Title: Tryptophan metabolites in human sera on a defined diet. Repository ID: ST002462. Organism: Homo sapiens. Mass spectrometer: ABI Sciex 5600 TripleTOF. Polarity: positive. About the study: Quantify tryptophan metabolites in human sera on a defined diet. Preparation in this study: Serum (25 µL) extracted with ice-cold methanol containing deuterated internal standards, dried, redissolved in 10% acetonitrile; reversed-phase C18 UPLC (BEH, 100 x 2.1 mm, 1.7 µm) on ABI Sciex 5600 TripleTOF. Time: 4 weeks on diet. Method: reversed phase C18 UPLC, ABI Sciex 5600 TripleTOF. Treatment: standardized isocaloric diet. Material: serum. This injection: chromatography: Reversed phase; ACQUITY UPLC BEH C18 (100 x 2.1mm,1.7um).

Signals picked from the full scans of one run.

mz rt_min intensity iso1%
422.815 19.09 1.5e2 64
385.326 19.09 1.5e2 45
208.190 19.09 1.5e2 -
173.150 19.09 1.4e2 -
193.178 19.09 1.3e2 -
266.201 19.09 1.3e2 -
362.343 19.09 1.2e2 -
436.392 19.09 1.0e2 -
307.272 19.09 1.0e2 -
163.164 19.09 9.6e1 -
372.306 19.09 9.1e1 -
391.804 19.09 9.0e1 -
175.165 19.09 8.4e1 -
436.829 19.09 6.1e1 -
199.189 19.09 4.8e1 -
179.126 19.09 4.4e1 -
123.127 19.09 4.2e1 -
366.350 19.09 3.8e1 -
351.326 19.13 4.1e2 23
262.282 19.13 3.1e2 -
256.293 19.13 2.0e2 -
430.428 19.13 1.8e2 -
339.307 19.13 5.6e1 -
321.277 19.13 5.3e1 -
317.257 19.13 5.1e1 -
391.880 19.13 5.0e1 -
121.112 19.13 3.7e1 -
144.010 19.17 9.4e1 -
90.514 19.17 6.7e1 -
123.092 19.17 4.8e1 -
126.972 19.24 1.7e2 -
182.005 19.28 8.2e1 -
137.976 19.28 5.9e1 -
341.130 19.32 6.8e1 -
106.013 19.32 3.0e1 -
217.128 19.36 3.5e2 -
377.788 19.36 3.0e2 49
171.096 19.36 2.2e2 -
140.081 19.36 1.4e2 -
143.053 19.36 1.0e2 -
253.206 19.36 9.1e1 -
97.962 19.36 8.8e1 -
119.096 19.36 8.3e1 -
179.123 19.40 4.5e1 -
215.151 19.40 4.3e1 -
88.119 19.40 2.8e1 -
97.108 19.51 2.0e1 -
147.037 19.55 7.4e1 -
120.033 19.55 3.9e1 -
194.137 19.59 1.4e2 -
172.997 19.59 9.4e1 -
160.979 19.59 7.8e1 -
139.052 19.59 7.2e1 -
113.949 19.59 5.4e1 -
88.988 19.59 4.8e1 -
104.079 19.59 3.2e1 -
84.951 19.63 3.2e1 -
62.986 19.63 2.8e1 -
72.086 19.63 2.6e1 -
85.001 19.63 2.5e1 -
57.938 19.63 1.8e1 -
128.981 19.67 3.6e2 -
158.018 19.67 3.6e2 -
223.933 19.67 2.8e2 -
182.005 19.67 1.9e2 -
176.946 19.67 1.7e2 -
110.070 19.67 1.6e2 -
81.944 19.67 1.6e2 -
146.948 19.67 1.5e2 -
118.945 19.67 1.5e2 -
99.053 19.67 1.4e2 -
98.068 19.67 1.2e2 -
176.990 19.67 1.0e2 -
113.118 19.67 1.0e2 -
122.030 19.67 9.5e1 -
119.097 19.67 6.8e1 -
89.513 19.67 5.9e1 -
88.020 19.67 4.4e1 -
116.938 19.70 6.2e1 -
70.996 19.70 5.0e1 -
87.050 19.70 3.1e1 -
112.986 19.70 1.8e1 -
116.080 19.74 7.7e1 -
391.333 19.82 3.7e2 -
133.941 19.82 2.0e2 -
234.117 19.82 1.8e2 -
148.990 19.82 1.3e2 -
141.083 19.82 6.5e1 -
140.974 19.82 4.4e1 -
155.986 19.82 4.1e1 -
335.166 19.86 2.5e2 -
275.920 19.90 5.0e2 -
220.135 19.90 2.9e2 -
99.957 19.90 2.5e2 -
129.064 19.90 1.7e2 -
105.963 19.90 1.4e2 -
132.114 19.90 9.5e1 -
